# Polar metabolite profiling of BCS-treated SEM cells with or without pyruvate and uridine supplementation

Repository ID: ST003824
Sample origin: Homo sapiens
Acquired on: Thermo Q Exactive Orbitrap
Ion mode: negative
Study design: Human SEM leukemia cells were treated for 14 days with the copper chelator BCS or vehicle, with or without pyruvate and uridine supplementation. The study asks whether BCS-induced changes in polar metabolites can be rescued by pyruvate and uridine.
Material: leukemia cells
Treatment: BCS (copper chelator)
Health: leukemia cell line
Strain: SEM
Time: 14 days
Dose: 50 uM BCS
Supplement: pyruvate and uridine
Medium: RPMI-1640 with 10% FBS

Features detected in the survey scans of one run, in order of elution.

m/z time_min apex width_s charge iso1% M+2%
337.012 1.87 3.9e5 10 - - -
122.990 1.87 3.8e5 6 - - -
123.999 1.87 3.7e5 13 - - -
283.138 1.87 3.6e5 9 - - -
154.984 1.87 3.6e5 10 - - -
225.010 1.87 3.6e5 9 - - -
108.003 1.87 3.1e5 9 - - -
135.986 1.87 2.8e5 6 - - -
150.014 1.87 2.7e5 9 - - -
248.080 1.87 2.3e5 8 - - -
316.011 1.87 2.2e5 9 - - -
327.163 1.87 1.8e5 16 - - -
227.202 1.89 1.1e6 9 1 18 -
426.988 1.89 5.8e5 9 - - -
224.002 1.89 1.1e6 10 - - -
151.981 1.89 7.5e5 10 - - -
798.253 1.89 7.0e5 9 - - -
318.998 1.89 6.3e5 8 - - -
241.217 1.89 5.5e5 11 - - -
869.581 1.89 4.5e5 10 - - -
351.005 1.89 3.4e5 4 - - -
269.212 1.89 3.4e5 5 - - -
815.032 1.89 2.6e5 7 - - -
229.986 1.89 2.3e5 7 - - -
264.161 1.89 2.1e5 4 - - -
448.138 1.89 1.7e5 7 - - -
154.962 1.89 1.7e5 6 - - -
257.981 1.89 1.5e5 11 - - -
423.044 1.91 9.3e5 12 - - -
366.982 1.91 6.3e5 10 - - -
223.028 1.91 3.8e5 16 - - -
848.609 1.92 9.6e5 31 1 56 -
847.597 1.92 8.5e5 18 - - -
818.560 1.92 7.9e5 13 1 56 -
212.002 1.92 7.2e5 10 - - -
822.584 1.92 5.4e5 19 - - -
871.596 1.92 4.6e5 15 1 74 -
528.273 1.92 4.0e5 7 - - -
794.557 1.92 3.9e5 15 1 54 -
844.576 1.92 3.3e5 9 - - -
486.940 1.92 2.6e5 12 - - -
252.481 1.92 2.1e5 9 - - -
225.150 1.92 1.9e5 3 - - -
271.228 1.92 1.7e5 11 - - -
395.165 1.92 1.4e5 4 - - -
239.060 1.94 4.4e5 10 - - -
249.150 1.94 2.6e5 11 - - -
673.485 1.94 1.3e5 9 - - -
456.973 1.94 1.3e6 9 1 24 50
185.155 1.94 8.4e5 10 - - -
393.022 1.94 6.9e5 10 - - -
193.008 1.94 4.4e5 15 - - -
251.483 1.94 3.9e5 9 - - -
205.160 1.94 3.8e5 12 - - -
332.974 1.94 3.7e5 11 - - -
213.186 1.94 2.9e5 12 - - -
616.474 1.94 2.7e5 16 1 62 -
335.223 1.94 2.2e5 4 - - -
386.074 1.94 2.0e5 4 - - -
761.550 1.94 1.7e5 9 - - -
402.022 1.94 1.3e5 7 - - -
273.478 1.94 1.2e5 6 - - -
236.105 1.94 9.7e4 19 - - -
349.978 1.96 6.3e5 11 - - -
639.901 1.96 3.7e5 10 - - -
503.973 1.96 3.4e5 7 - - -
469.365 1.96 1.3e5 5 - - -
241.181 1.96 8.7e4 6 - - -
269.139 1.97 6.2e5 8 - - -
860.617 1.97 5.3e5 12 - - -
745.561 1.97 3.5e5 37 - - -
216.124 1.97 3.2e5 9 - - -
267.160 1.97 1.6e5 7 - - -
227.165 1.97 1.4e5 6 - - -
529.276 1.97 1.1e5 4 - - -
307.155 1.97 1.0e5 7 - - -
646.617 1.97 9.7e4 10 - - -
275.165 1.97 9.1e4 5 - - -
96.970 1.97 6.9e4 18 - - -
354.102 1.98 2.8e5 7 - - -
240.033 1.98 9.1e4 6 - - -
579.937 1.98 7.5e4 9 - - -
550.962 1.99 1.1e6 10 1 31 -
258.008 1.99 7.0e5 6 1 12 -
499.100 1.99 2.1e5 10 1 30 -
768.556 1.99 2.0e5 24 - - -
261.149 1.99 1.3e5 24 - - -
239.165 1.99 8.8e4 3 - - -
395.020 1.99 7.9e4 10 - - -
197.155 1.99 7.8e4 12 - - -
84.843 1.99 6.3e4 9 - - -
240.007 1.99 5.4e4 6 - - -
515.991 2.01 1.3e5 7 - - -
270.171 2.01 1.0e5 7 - - -
243.197 2.01 9.8e4 9 - - -
251.165 2.01 7.7e4 14 - - -
226.181 2.01 4.1e5 10 - - -
575.995 2.01 4.1e5 6 1 13 31
376.973 2.01 3.4e5 7 1 15 -
253.145 2.01 2.9e5 7 - - -
861.620 2.01 2.9e5 12 1 43 -
213.150 2.01 2.7e5 12 - - -
153.992 2.01 1.5e5 9 - - -
209.155 2.01 1.5e5 9 - - -
500.277 2.01 1.2e5 8 - - -
778.582 2.01 1.2e5 25 - - -
255.160 2.01 1.0e5 9 - - -
970.727 2.01 9.6e4 19 - - -
334.980 2.01 8.6e4 8 - - -
464.316 2.01 8.5e4 6 - - -
186.158 2.01 8.1e4 6 - - -
477.080 2.01 7.9e4 9 - - -
288.994 2.01 7.1e4 9 - - -
873.610 2.01 6.5e4 15 - - -
485.085 2.03 1.0e5 9 1 45 -
332.984 2.04 3.4e5 9 - - -
262.064 2.04 2.7e5 9 1 19 -
752.560 2.04 9.9e4 22 - - -
227.038 2.04 7.7e4 6 - - -
386.934 2.04 6.4e4 7 - - -
113.024 2.04 6.1e4 21 - - -
481.246 2.04 5.9e4 12 - - -
117.056 2.04 5.5e4 18 - - -
281.176 2.04 5.4e4 12 - - -
591.944 2.06 2.3e5 9 1 33 19
480.310 2.06 1.9e5 10 1 26 -
241.145 2.06 1.6e5 16 - - -
437.267 2.06 1.0e5 10 - - -
478.294 2.06 7.6e4 10 - - -
394.965 2.06 1.1e6 3 1 14 -
354.962 2.06 7.2e5 9 1 15 43
270.207 2.06 7.0e5 8 1 17 -
584.358 2.06 6.2e5 9 1 31 8
257.981 2.06 5.3e5 3 - - -
199.134 2.06 2.1e5 15 - - -
153.092 2.06 2.1e5 9 - - -
155.108 2.06 1.4e5 22 - - -
873.676 2.06 1.1e5 16 - - -
287.223 2.06 6.9e4 10 - - -
498.289 2.08 5.4e5 9 1 27 -
301.011 2.08 1.2e5 9 - - -
249.171 2.08 8.8e4 21 - - -
212.012 2.09 1.1e6 9 1 10 28
482.254 2.09 3.8e5 15 2 57 -
177.092 2.09 3.7e5 7 - - -
221.082 2.09 3.3e5 6 - - -
149.010 2.09 2.7e5 10 - - -
166.041 2.09 2.5e5 10 - - -
279.045 2.09 1.8e5 6 1 20 -
582.342 2.09 1.7e5 9 1 36 -
74.007 2.09 1.4e5 6 - - -
240.160 2.09 1.1e5 6 - - -
303.948 2.09 1.1e5 7 - - -
163.113 2.09 1.1e5 24 - - -
125.097 2.09 9.7e4 10 - - -
728.563 2.09 9.3e4 22 - - -
264.061 2.09 8.8e4 8 - - -
446.898 2.09 8.2e4 7 - - -
149.097 2.09 8.2e4 9 - - -
323.035 2.09 7.1e4 6 - - -
126.012 2.09 7.0e4 9 - - -
435.252 2.09 6.9e4 10 - - -
790.549 2.09 6.4e4 9 - - -
318.968 2.11 1.7e5 9 1 10 -
201.113 2.11 3.9e5 10 - - -
362.958 2.11 1.8e5 7 - - -
471.069 2.11 1.6e5 9 1 22 -
409.236 2.11 1.0e5 10 1 13 -
282.021 2.11 8.3e4 6 - - -
272.186 2.11 6.6e4 5 - - -
667.192 2.11 6.4e4 6 - - -
242.052 2.11 6.1e4 6 - - -
183.012 2.11 5.9e4 7 - - -
279.000 2.11 5.6e4 9 - - -
556.327 2.13 4.0e5 9 1 24 8
344.027 2.14 3.8e5 7 1 16 11
237.124 2.14 3.1e5 32 - - -
256.192 2.14 2.9e5 6 1 14 -
168.984 2.14 1.7e5 9 - - -
170.986 2.14 1.3e5 6 - - -
155.071 2.14 1.2e5 51 - - -
227.129 2.14 1.1e5 12 - - -
463.064 2.14 1.1e5 7 - - -
211.098 2.14 1.0e5 24 - - -
215.165 2.14 9.6e4 10 - - -
169.123 2.14 9.5e4 28 - - -
185.987 2.14 8.3e4 6 - - -
241.108 2.14 8.0e4 9 - - -
127.113 2.14 7.3e4 6 - - -
717.530 2.14 7.1e4 19 - - -
263.023 2.14 6.5e4 7 - - -
139.076 2.14 6.1e4 18 - - -
272.050 2.14 5.8e4 9 - - -
389.127 2.14 5.5e4 9 - - -
378.023 2.16 1.6e5 6 - - -
214.018 2.16 4.1e5 7 - - -
272.062 2.16 2.0e5 7 1 15 -
214.181 2.16 2.0e5 9 - - -
141.092 2.16 1.8e5 19 - - -
268.028 2.16 1.0e5 7 - - -
